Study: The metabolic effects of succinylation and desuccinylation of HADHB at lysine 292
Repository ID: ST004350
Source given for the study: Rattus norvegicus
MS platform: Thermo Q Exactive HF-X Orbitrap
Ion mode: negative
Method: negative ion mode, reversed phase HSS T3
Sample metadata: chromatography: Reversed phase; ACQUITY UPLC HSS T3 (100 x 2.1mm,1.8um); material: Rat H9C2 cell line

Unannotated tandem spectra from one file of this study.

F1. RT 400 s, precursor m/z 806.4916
59.0127 | 40; 74.0236 | 79; 78.9577 | 867; 96.9681 | 86; 137.0595 | 25; 152.9946 | 661; 241.0116 | 26; 255.2321 | 999; 256.2336 | 64; 269.2113 | 29; 279.2318 | 61; 281.2463 | 51; 283.2632 | 265; 284.2680 | 24; 301.0331 | 29; 303.2318 | 23; 313.2340 | 21; 327.2315 | 50; 369.2065 | 38; 391.2267 | 56; 409.2362 | 40; 436.3398 | 85

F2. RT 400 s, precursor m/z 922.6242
74.0235 | 24; 78.9578 | 129; 116.9274 | 62; 152.9947 | 77; 395.3116 | 76; 396.3160 | 67; 485.2817 | 999; 486.2818 | 137

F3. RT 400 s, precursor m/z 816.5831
59.0127 | 220; 74.0235 | 21; 78.9577 | 305; 116.9270 | 33; 152.9941 | 104; 168.0426 | 41; 224.0665 | 31; 253.2174 | 28; 255.2320 | 426; 256.2375 | 31; 279.2318 | 999; 280.2368 | 91; 281.2461 | 82; 283.2622 | 56; 301.0331 | 42; 303.2318 | 53

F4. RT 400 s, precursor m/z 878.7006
74.0235 | 349; 75.0301 | 185; 78.9577 | 782; 79.9560 | 40; 96.9589 | 44; 96.9682 | 162; 134.9836 | 26; 152.9945 | 999; 229.1974 | 40; 241.0116 | 26; 279.2316 | 85; 283.2370 | 132; 301.0219 | 49; 327.2313 | 278; 328.2379 | 29; 436.3394 | 105; 437.3387 | 298; 438.3418 | 401; 439.3481 | 385; 440.3497 | 137; 441.3523 | 32; 463.2254 | 24

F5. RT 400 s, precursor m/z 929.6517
74.0235 | 897; 75.0305 | 28; 78.9578 | 97; 152.9945 | 35; 196.0383 | 26; 253.2176 | 65; 392.3503 | 53; 436.3391 | 999; 437.3394 | 211; 492.3471 | 49

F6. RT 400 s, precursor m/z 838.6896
74.0235 | 597; 392.3487 | 37; 436.3382 | 999; 437.3380 | 195

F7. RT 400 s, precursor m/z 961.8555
74.0235 | 975; 75.0302 | 83; 78.9578 | 91; 140.0104 | 27; 152.9946 | 71; 196.0383 | 56; 214.0493 | 21; 283.2387 | 50; 327.2318 | 94; 392.3498 | 55; 393.3528 | 27; 436.3391 | 999; 437.3390 | 453; 438.3418 | 115; 524.2766 | 26

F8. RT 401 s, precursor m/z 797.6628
78.9578 | 164; 152.9951 | 69; 255.2323 | 430; 281.2469 | 92; 282.2516 | 27; 283.2631 | 52; 301.0219 | 31; 303.2318 | 30; 305.2501 | 50; 394.3004 | 44; 395.3114 | 999; 396.3178 | 256; 413.3192 | 30; 435.3424 | 107; 436.3388 | 41; 437.3386 | 21

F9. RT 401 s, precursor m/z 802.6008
59.0129 | 160; 61.9871 | 27; 78.9578 | 481; 87.0074 | 26; 96.9681 | 30; 116.9283 | 34; 152.9948 | 161; 168.0426 | 32; 196.0384 | 24; 224.0705 | 109; 242.0796 | 33; 255.2322 | 39; 260.1839 | 28; 279.2322 | 999; 280.2364 | 74; 281.2464 | 72; 283.2264 | 30; 283.2628 | 880; 284.2680 | 70; 295.2255 | 32; 301.0163 | 62; 504.3122 | 59

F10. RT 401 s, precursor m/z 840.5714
59.0127 | 32; 74.0235 | 750; 75.0301 | 142; 78.9577 | 49; 255.2320 | 58; 301.0275 | 21; 303.2309 | 47; 392.3495 | 21; 393.3518 | 31; 436.3381 | 504; 437.3382 | 999; 438.3416 | 280

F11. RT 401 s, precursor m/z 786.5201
59.0127 | 39; 78.9577 | 637; 80.9640 | 45; 83.0494 | 31; 96.9681 | 85; 140.0106 | 65; 152.9946 | 534; 196.0384 | 29; 255.2322 | 65; 278.2228 | 22; 279.2319 | 91; 281.2109 | 37; 281.2464 | 999; 282.2516 | 90; 283.2622 | 82; 301.0219 | 66; 337.8876 | 25; 417.2439 | 62; 554.4666 | 26; 639.0889 | 24; 673.9257 | 25

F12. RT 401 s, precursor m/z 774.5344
59.0132 | 72; 74.0235 | 47; 78.9577 | 570; 96.9589 | 35; 96.9681 | 66; 152.9942 | 323; 168.0426 | 133; 255.2315 | 419; 256.2376 | 33; 279.2315 | 488; 280.2364 | 84; 281.2465 | 999; 282.2510 | 526; 283.2622 | 149; 295.2309 | 39; 301.0331 | 52; 309.2785 | 37; 319.0630 | 35; 436.3388 | 105; 580.1031 | 38
